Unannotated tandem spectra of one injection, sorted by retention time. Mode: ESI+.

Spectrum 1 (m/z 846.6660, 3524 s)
Product m/z	Relative intensity
184.0730	1000
104.1069	723
846.6575	322
661.5995	95
376.8565	45
264.8788	43
306.0586	41
375.0245	41
590.3810	41
654.9337	40

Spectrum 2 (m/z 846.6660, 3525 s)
Product m/z	Relative intensity
661.9193	1000
788.8600	550
660.8267	185
659.8342	115
829.0388	69
705.8934	43

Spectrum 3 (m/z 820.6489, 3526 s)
Product m/z	Relative intensity
184.0730	1000
283.2629	675
255.2314	497
311.2940	448
104.1071	88
820.6401	70

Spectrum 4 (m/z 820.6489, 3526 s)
Product m/z	Relative intensity
679.8209	1000
635.8104	807
802.9053	734
184.1535	465
777.8788	302
761.6893	263
762.9309	240
635.0125	169
803.8767	163
633.9675	105

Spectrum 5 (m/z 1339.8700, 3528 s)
Product m/z	Relative intensity
772.8856	1000
773.9026	451
772.0919	247
774.9286	227
788.9441	115
568.9111	90
568.1923	81
1312.5835	73
1306.4016	53
1279.3333	49

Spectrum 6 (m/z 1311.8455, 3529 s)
Product m/z	Relative intensity
746.9381	1000
772.9148	164
1294.4370	154
744.9641	148
566.8200	87
745.9224	82
789.0126	76
604.8132	49
826.9575	46
747.7828	43

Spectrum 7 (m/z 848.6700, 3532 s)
Product m/z	Relative intensity
184.1505	1000
830.9651	883
790.9060	701
789.7634	559
663.8271	235
665.9241	198
246.2819	192
788.9603	179
831.9089	129
763.8496	123

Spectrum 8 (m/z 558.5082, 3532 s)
Product m/z	Relative intensity
523.6559	1000
541.6658	667
540.8372	470
539.7454	270
441.7504	144
440.6789	90
502.9086	88

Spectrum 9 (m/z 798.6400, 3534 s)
Product m/z	Relative intensity
657.7606	1000
184.1081	804
656.7958	119
655.7746	73

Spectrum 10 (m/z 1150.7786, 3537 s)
Product m/z	Relative intensity
989.0002	1000
664.8732	952
1039.3475	691
646.7504	658
1133.0914	443
859.9043	419
1103.2539	419
560.5831	411
810.2639	370
564.6237	358

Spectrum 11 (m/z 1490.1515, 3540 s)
Product m/z	Relative intensity
788.8469	1000
762.9120	263
746.8047	231
1232.1866	170
789.9115	128
1472.2031	109
772.8055	93
1429.4536	92
760.8831	88
728.8199	87

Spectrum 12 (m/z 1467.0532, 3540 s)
Product m/z	Relative intensity
740.7985	1000
728.8414	884
766.8491	691
390.4743	671
814.9395	649
1333.7253	542
788.8451	478
746.5534	363
813.8234	317
599.7658	276

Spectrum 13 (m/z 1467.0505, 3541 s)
Product m/z	Relative intensity
746.9464	1000
720.9017	927
747.9807	487
889.1327	365
789.8165	336
735.1486	325
813.9150	257
812.9753	249
845.6198	220
750.2600	212

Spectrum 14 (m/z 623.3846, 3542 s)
Product m/z	Relative intensity
511.2607	1000
455.1978	345
567.3228	190
399.1357	47

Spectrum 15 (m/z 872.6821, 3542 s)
Product m/z	Relative intensity
687.7909	1000
814.8971	605
854.8932	149
184.1767	141
751.8021	98
813.9904	88
627.8927	79
742.9850	72
856.1906	57
561.8434	57

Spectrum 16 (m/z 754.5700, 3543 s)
Product m/z	Relative intensity
390.4351	1000
736.8058	187
393.4488	62
391.4266	58
392.4359	55
613.7503	49

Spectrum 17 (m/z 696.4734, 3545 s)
Product m/z	Relative intensity
678.9280	1000
679.6569	627
623.6817	257
551.7549	203
638.8563	157
639.8046	133
678.0394	110
568.9064	90
453.4903	89
594.7216	69

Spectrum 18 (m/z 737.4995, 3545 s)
Product m/z	Relative intensity
184.0730	1000
292.2996	613
185.0766	182
293.3033	169
186.0773	155

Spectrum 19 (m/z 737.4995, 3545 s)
Product m/z	Relative intensity
184.1814	1000
719.9692	328
612.8556	289
185.1088	177
681.9412	153
680.4126	150
590.8810	117
677.9514	117
673.9589	114
623.8176	108

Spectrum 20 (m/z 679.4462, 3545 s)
Product m/z	Relative intensity
567.3492	1000
623.4120	710
566.3450	360
184.0732	179
622.4067	139
323.2569	99
106.9091	57
617.6949	53
295.2577	52
622.8815	51

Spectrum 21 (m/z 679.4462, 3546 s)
Product m/z	Relative intensity
623.6362	1000
622.6462	477
538.7410	159
661.9280	144
567.6293	91
621.6951	87
660.9642	79
662.8767	48
566.6418	44

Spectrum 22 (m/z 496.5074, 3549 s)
Product m/z	Relative intensity
167.1562	1000
123.1337	866
440.4061	535
466.7093	500
184.1660	404
460.6898	368
243.2781	246
139.1524	233
477.4357	181
462.4786	170

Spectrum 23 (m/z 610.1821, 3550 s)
Product m/z	Relative intensity
355.0695	1000
285.0093	280
221.0840	245
299.0614	226
239.0946	158
149.0447	150
281.0508	111
415.0360	105
400.9845	90
418.9947	81

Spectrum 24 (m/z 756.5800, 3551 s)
Product m/z	Relative intensity
366.3076	1000
184.0729	817
367.3102	604
365.3046	537
391.2808	150
390.2752	85
392.2819	62
639.9594	53
156.0921	51
347.0048	46

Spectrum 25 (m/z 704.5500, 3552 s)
Product m/z	Relative intensity
563.7018	1000
365.3746	952
364.4011	753
366.3859	423
686.7599	323
340.3912	270
685.7460	255
393.4186	212
392.4155	182
339.4140	156

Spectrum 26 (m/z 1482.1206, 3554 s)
Product m/z	Relative intensity
754.7960	1000
728.7789	746
390.4178	358
977.0775	297
754.0861	226
587.7983	117
364.3986	94
613.9036	67
736.7151	53
488.4701	43

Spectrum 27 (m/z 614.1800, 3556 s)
Product m/z	Relative intensity
357.0670	1000
359.0646	562
358.0670	446
287.0061	269
356.0698	242
355.0693	233
301.0587	211
223.0803	203
221.0840	200
149.0445	168

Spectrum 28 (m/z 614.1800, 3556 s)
Product m/z	Relative intensity
357.2195	1000
359.1967	630
358.2199	517
356.2388	295
355.2165	206
581.3304	91
597.1130	88
283.1763	63
373.2721	56
595.9067	52

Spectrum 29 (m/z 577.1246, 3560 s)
Product m/z	Relative intensity
558.6937	1000
559.7060	870
355.2082	357
221.1502	249
415.1754	218
281.2127	172
489.2669	127
521.7009	84
546.8680	79
520.6384	79

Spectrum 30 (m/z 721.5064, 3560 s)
Product m/z	Relative intensity
184.0886	1000
580.7659	474
185.1081	197
663.7386	185
581.7994	164
704.9111	72
676.6946	56
665.5999	49

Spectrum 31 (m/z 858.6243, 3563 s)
Product m/z	Relative intensity
196.2287	1000
246.1850	403
673.8472	380
195.0939	128
841.0435	41

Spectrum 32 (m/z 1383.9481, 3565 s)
Product m/z	Relative intensity
841.5491	1000
814.6731	689
1174.0737	478
816.0247	387
784.8893	271
784.2742	258
326.2642	219
1347.9287	217
894.2570	210
1241.6091	197

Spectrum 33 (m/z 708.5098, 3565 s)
Product m/z	Relative intensity
551.3284	1000
495.2654	730
607.3908	548
663.4535	105
439.2036	60

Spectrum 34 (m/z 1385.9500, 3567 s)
Product m/z	Relative intensity
1369.5271	1000
1022.3270	926
1185.4089	856
1049.8263	657
1065.4005	639
931.3344	580
1298.9214	535
632.5341	494
912.4390	487
1004.9863	463

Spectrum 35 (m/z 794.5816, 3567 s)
Product m/z	Relative intensity
735.9127	1000
751.7975	864
653.8216	592
751.0959	408
184.2278	399
663.7097	374
776.8617	177
664.6885	161
651.9600	127
447.7551	126

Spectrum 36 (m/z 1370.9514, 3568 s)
Product m/z	Relative intensity
789.0189	1000
473.8476	207
1264.7007	204
656.4619	197
599.1574	195
1080.6442	184
1167.9379	140
1097.5350	133
1056.1992	128
826.3248	125

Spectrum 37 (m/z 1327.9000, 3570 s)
Product m/z	Relative intensity
664.7264	1000
663.8513	626
665.7992	397
608.6490	331
607.5935	292
551.6728	238
496.5603	220
552.6912	205
495.5936	196
609.7908	168

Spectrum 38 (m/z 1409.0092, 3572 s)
Product m/z	Relative intensity
1358.5522	1000
922.4038	405
403.9277	215
441.0249	163
746.1090	157
900.5590	152
1081.5817	148
1160.9321	139
810.0286	136
630.7090	133

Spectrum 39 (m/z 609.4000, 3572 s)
Product m/z	Relative intensity
497.2712	1000
553.3342	806
496.2675	504
552.3306	198
609.3958	183
440.2049	61
441.2082	58
495.2544	55

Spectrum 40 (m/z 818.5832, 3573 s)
Product m/z	Relative intensity
663.7150	1000
633.7834	741
184.2129	111
677.7968	64
775.8849	54

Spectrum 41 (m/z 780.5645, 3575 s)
Product m/z	Relative intensity
639.7544	1000
391.4434	417
390.4352	358
419.4765	228
392.4760	203
665.7802	179
762.9591	140
721.8557	122
736.9077	87
587.5504	85

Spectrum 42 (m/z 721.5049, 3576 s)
Product m/z	Relative intensity
579.7437	1000
580.7245	817
664.6901	799
197.1124	369
702.8704	336
602.6046	228
663.8973	197
353.6669	144
658.7202	141
430.4702	124

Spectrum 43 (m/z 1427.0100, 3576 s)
Product m/z	Relative intensity
1403.8429	1000
635.6787	402
1286.5714	334
789.0415	175
790.0394	166
1135.8268	166
1235.5725	153
949.5614	141
1268.1635	133
1197.7534	127

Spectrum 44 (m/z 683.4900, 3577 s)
Product m/z	Relative intensity
626.7747	1000
608.7363	655
665.3062	625
534.2085	414
637.9203	336
425.4432	275
327.3786	273
298.2733	261
651.5052	260
436.8929	225

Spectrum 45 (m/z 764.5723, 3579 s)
Product m/z	Relative intensity
584.8490	1000
184.1254	664
663.7673	597
665.7094	520
602.8334	489
664.8096	284
579.7100	219
185.0599	212
586.8531	156
722.9448	109

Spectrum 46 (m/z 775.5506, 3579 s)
Product m/z	Relative intensity
184.0730	1000
634.5710	246
185.0766	229
113.1068	180
551.3165	135
186.0777	133
496.2414	84
495.2491	65
186.0263	53
674.9138	50

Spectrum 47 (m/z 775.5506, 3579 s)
Product m/z	Relative intensity
634.8185	1000
633.8746	241
632.7957	240
184.2208	176
758.0658	56
663.7534	50

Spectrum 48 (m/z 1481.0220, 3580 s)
Product m/z	Relative intensity
1257.2905	1000
746.8590	397
747.9952	374
1172.7246	337
814.9960	333
1027.0187	319
1222.9844	291
718.8683	267
727.6918	255
727.0157	229

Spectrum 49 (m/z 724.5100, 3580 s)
Product m/z	Relative intensity
665.6061	1000
681.6904	771
664.6406	553
663.7394	548
706.8146	186
668.7439	132
311.3816	119
607.0713	106
605.8608	91
667.7273	88

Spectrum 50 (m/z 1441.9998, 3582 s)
Product m/z	Relative intensity
1343.9258	1000
690.1843	314
1337.2672	245
1392.3324	161
356.0918	138
1018.7443	133
1419.1278	131
1324.1261	129
1097.4738	129
917.1581	127

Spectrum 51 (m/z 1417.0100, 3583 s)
Product m/z	Relative intensity
744.9427	1000
1022.8365	454
788.1698	450
1132.6338	362
1303.4114	339
1162.8130	332
1218.1522	329
1062.1846	314
1387.6511	314
1084.9088	306

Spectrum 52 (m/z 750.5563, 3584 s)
Product m/z	Relative intensity
609.7971	1000
663.6581	682
607.6918	500
707.7052	214
608.7064	202
732.9606	91
627.0228	89
390.4294	85
445.4292	83
694.8682	71

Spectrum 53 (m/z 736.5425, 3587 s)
Product m/z	Relative intensity
266.2841	1000
184.0731	498
292.2997	334
185.0763	143
495.2671	121

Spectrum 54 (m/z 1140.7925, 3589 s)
Product m/z	Relative intensity
979.0316	1000
654.8909	908
636.8835	719
1123.0596	585
1059.3778	369
1117.3960	319
750.0312	256
804.7383	219
312.2296	199
674.6320	186

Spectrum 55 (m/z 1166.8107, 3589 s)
Product m/z	Relative intensity
1091.1848	1000
680.9237	869
1005.0844	656
1149.1392	608
1086.2362	543
712.7096	533
1089.8075	531
1054.9014	470
1004.2203	298
404.9334	257

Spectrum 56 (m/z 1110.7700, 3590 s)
Product m/z	Relative intensity
1093.3177	1000
624.8213	737
603.6891	526
747.0823	451
524.5020	423
637.6288	418
498.5095	382
876.3553	370
972.2406	342
427.4107	340

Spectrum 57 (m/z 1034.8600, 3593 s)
Product m/z	Relative intensity
1017.2722	1000
989.6123	549
869.9926	476
923.1483	448
613.8615	367
474.4688	303
665.6735	281
450.7077	228
676.7003	218
864.3098	209

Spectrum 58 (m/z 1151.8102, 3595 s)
Product m/z	Relative intensity
1134.0474	1000
826.0768	446
1039.9873	445
539.8041	438
1075.7244	399
541.5216	348
283.8639	326
568.8871	306
989.2345	305
1079.4105	300

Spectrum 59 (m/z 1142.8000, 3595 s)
Product m/z	Relative intensity
1043.4313	1000
638.8065	764
656.9485	603
981.0404	445
1125.2437	363
540.2860	356
582.6641	320
781.0262	283
1126.2567	275
656.0202	259

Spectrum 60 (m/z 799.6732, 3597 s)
Product m/z	Relative intensity
184.1589	1000
781.8951	211
658.8069	142

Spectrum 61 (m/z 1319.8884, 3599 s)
Product m/z	Relative intensity
687.6882	1000
1029.2109	968
1302.3651	519
290.3096	506
612.7404	499
1018.1320	412
631.1059	378
1028.0574	339
1260.2441	334
1197.4357	253

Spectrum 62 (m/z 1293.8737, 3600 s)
Product m/z	Relative intensity
1071.9656	1000
1235.3674	969
699.6266	874
883.8328	858
929.2717	847
840.5060	778
1275.3495	745
1089.2788	713
963.4846	606
1012.2266	595

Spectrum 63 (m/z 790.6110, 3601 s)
Product m/z	Relative intensity
184.0731	1000
185.0768	325
186.0774	234

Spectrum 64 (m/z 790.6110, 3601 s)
Product m/z	Relative intensity
606.7368	1000
184.1025	150
605.7760	109
611.7937	52
186.0705	45
185.1641	42

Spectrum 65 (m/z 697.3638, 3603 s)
Product m/z	Relative intensity
680.5255	1000
340.1428	437
679.8405	274
678.9721	105
566.8325	57
324.2685	41

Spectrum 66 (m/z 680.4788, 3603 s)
Product m/z	Relative intensity
662.9136	1000
663.7312	368
644.8507	104
624.6516	78
662.2543	60

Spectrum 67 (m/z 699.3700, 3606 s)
Product m/z	Relative intensity
682.4048	1000
681.2611	230
342.1208	192
568.9391	103
340.1348	100
341.1653	97

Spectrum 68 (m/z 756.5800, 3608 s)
Product m/z	Relative intensity
738.8341	1000
615.8263	611
737.8650	135
394.4323	93
739.5447	43

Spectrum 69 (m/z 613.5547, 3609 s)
Product m/z	Relative intensity
594.8647	1000
595.8320	683
557.6503	209
510.7351	190
496.8177	168
468.7131	161
524.7895	155
538.8375	153
482.7105	138
511.8207	115

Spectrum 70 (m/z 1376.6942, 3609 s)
Product m/z	Relative intensity
1173.0696	1000
1171.1132	651
792.8829	565
1333.0209	433
874.9586	416
1174.2504	395
812.9269	385
1229.3243	367
815.2019	356
1303.7837	354

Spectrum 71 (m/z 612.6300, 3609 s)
Product m/z	Relative intensity
594.8527	1000
468.6570	198
510.7002	194
524.7293	187
482.6785	174
496.6748	142
538.7307	134
556.5983	86
464.7598	67
440.6897	58

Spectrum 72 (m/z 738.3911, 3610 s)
Product m/z	Relative intensity
266.2841	1000
267.2874	865
268.2906	92

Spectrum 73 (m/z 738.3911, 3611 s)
Product m/z	Relative intensity
695.6903	1000
694.8378	517
720.9346	413
663.6481	402
681.8018	233
583.8796	166
719.9449	162
662.9285	107
421.4627	91
693.9006	82

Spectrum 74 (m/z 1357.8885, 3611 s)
Product m/z	Relative intensity
789.9420	1000
788.9601	436
791.0908	421
668.9077	410
651.2118	328
1155.2982	303
539.7066	219
760.9123	215
774.7716	206
1222.6691	196

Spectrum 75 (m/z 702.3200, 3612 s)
Product m/z	Relative intensity
364.3912	1000
339.3951	242
684.8400	183
390.4107	61
392.4339	53

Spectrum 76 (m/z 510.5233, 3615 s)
Product m/z	Relative intensity
510.5174	1000
492.5125	452
267.2689	60
480.5112	53
272.2957	51
354.3733	49
239.2370	37
97.1014	33
454.3459	33
300.3261	32

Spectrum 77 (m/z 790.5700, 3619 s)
Product m/z	Relative intensity
605.7741	1000
184.1765	727
185.1281	165
649.8519	44

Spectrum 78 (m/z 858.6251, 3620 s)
Product m/z	Relative intensity
673.8677	1000
246.2173	451
840.9866	216
184.2248	213
799.9240	109
717.9376	99
800.9301	87
840.1403	62
674.7876	51
195.1311	45

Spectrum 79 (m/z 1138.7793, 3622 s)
Product m/z	Relative intensity
1121.1124	1000
536.5942	902
542.7579	772
525.0388	656
484.5442	640
574.6064	620
856.9762	576
617.7207	560
1027.1421	550
577.5873	501

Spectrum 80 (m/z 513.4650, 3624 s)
Product m/z	Relative intensity
201.2284	1000
173.2144	240
495.6927	149
219.2528	109
457.4954	90
201.9357	83
496.7444	69
145.1859	44

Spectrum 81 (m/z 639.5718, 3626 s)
Product m/z	Relative intensity
583.6033	1000
621.8582	975
620.9374	298
527.5891	164
622.8376	77
603.9036	73
329.4070	66
604.8531	66
313.2849	61
584.3240	61

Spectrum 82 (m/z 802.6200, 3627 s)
Product m/z	Relative intensity
184.0732	1000
759.5288	196
164.0082	115
661.5515	65
120.9660	42

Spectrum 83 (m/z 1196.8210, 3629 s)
Product m/z	Relative intensity
1179.1614	1000
1035.0951	692
710.9843	601
612.7566	354
872.9523	265
594.5951	259
634.9766	253
570.2558	253
692.9891	232
1084.1094	223

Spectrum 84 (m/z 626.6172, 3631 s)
Product m/z	Relative intensity
608.8358	1000
570.6283	977
568.7805	193
569.6562	148
454.7263	143
608.1660	112
581.7015	58
514.5840	57
414.6550	54
609.8506	52

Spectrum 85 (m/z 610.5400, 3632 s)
Product m/z	Relative intensity
355.0695	1000
285.0092	465
221.0839	312
299.0612	284
149.0446	227
239.0949	204
283.2632	196
281.0513	168
400.9842	124
300.3258	115

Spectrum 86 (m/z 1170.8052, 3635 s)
Product m/z	Relative intensity
1096.0751	1000
1159.6158	701
1008.9674	657
1059.1802	524
1152.3550	464
684.9337	454
1153.3641	429
1058.3427	363
810.9464	309
971.2981	309

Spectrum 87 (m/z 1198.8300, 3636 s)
Product m/z	Relative intensity
1036.9612	1000
1181.2405	767
1182.2805	327
838.0435	319
612.6290	280
778.8323	279
997.2673	234
1058.4380	234
836.8605	227
1139.1493	205

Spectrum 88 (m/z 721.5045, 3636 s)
Product m/z	Relative intensity
184.1455	1000
371.2073	645
580.8260	118
703.9725	101
579.8813	85
184.9440	78
702.9452	78

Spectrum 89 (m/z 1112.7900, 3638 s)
Product m/z	Relative intensity
1001.2384	1000
1095.2750	935
1081.1093	861
788.1234	846
1055.2162	801
728.8776	740
1089.7146	617
981.2075	592
392.2583	579
528.6122	561

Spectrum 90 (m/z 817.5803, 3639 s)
Product m/z	Relative intensity
184.0731	1000
185.0768	273
186.0776	216
373.2387	78
156.1378	63
187.0809	59
146.9819	44

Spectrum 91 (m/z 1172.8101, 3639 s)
Product m/z	Relative intensity
1010.9436	1000
1155.4841	402
686.9430	334
1154.8435	309
1061.2142	222
849.2032	206
524.3951	183
612.5515	160
929.4979	153
908.9792	136

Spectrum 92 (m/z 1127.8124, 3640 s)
Product m/z	Relative intensity
1110.1976	1000
1096.2467	477
567.4457	469
1016.2373	359
523.5781	318
1005.1846	300
500.5233	255
627.6628	252
1092.5745	232
862.9180	216

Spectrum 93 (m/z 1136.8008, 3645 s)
Product m/z	Relative intensity
812.9735	1000
650.9793	950
877.0100	636
789.0527	368
975.0985	313
811.7714	262
558.6224	255
523.4730	231
1119.4011	217
238.2613	136

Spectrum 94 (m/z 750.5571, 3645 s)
Product m/z	Relative intensity
707.7897	1000
663.6013	926
732.9447	803
390.3869	517
609.7520	488
692.8933	351
184.2271	346
649.8365	280
608.7850	250
388.4534	203

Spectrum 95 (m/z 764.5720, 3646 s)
Product m/z	Relative intensity
184.0731	1000
365.3410	548
185.0769	228
186.0777	123
293.3028	109
292.2991	93
102.1275	91

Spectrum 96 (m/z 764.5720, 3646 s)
Product m/z	Relative intensity
665.7112	1000
184.1296	583
579.7220	492
663.7671	445
746.9882	366
664.7683	322
721.7687	290
185.1934	243
706.9490	139
623.8656	128

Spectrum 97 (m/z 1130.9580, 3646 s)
Product m/z	Relative intensity
644.9323	1000
626.9287	756
969.0944	642
556.5653	394
807.0475	213
1113.1779	189
1019.2528	186
970.0924	181
544.4984	162
554.4472	141

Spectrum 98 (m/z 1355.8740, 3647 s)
Product m/z	Relative intensity
1065.1938	1000
751.6923	398
1338.2634	362
753.7295	256
1135.5566	199
1172.7017	164
788.7959	159
773.1886	142
1152.7147	140
1114.3805	115

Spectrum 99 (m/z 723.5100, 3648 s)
Product m/z	Relative intensity
664.7135	1000
678.6569	996
705.8403	872
704.9990	686
667.8077	563
706.7422	465
184.1148	429
663.5453	382
677.7323	374
622.6442	342

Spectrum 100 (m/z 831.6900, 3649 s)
Product m/z	Relative intensity
184.1288	1000
669.9333	163
813.9042	156
668.8674	68
646.8040	55
667.8401	45

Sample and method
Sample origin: Homo sapiens
Instrument: LTQ Orbitrap Velos
Preparation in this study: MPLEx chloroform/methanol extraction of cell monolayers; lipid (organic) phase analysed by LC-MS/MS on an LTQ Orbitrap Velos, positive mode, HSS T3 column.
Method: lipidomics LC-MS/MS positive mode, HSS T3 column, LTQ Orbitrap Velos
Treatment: icMERS-CoV infection
Material: primary human airway epithelial cells
Time: 0 h
Study: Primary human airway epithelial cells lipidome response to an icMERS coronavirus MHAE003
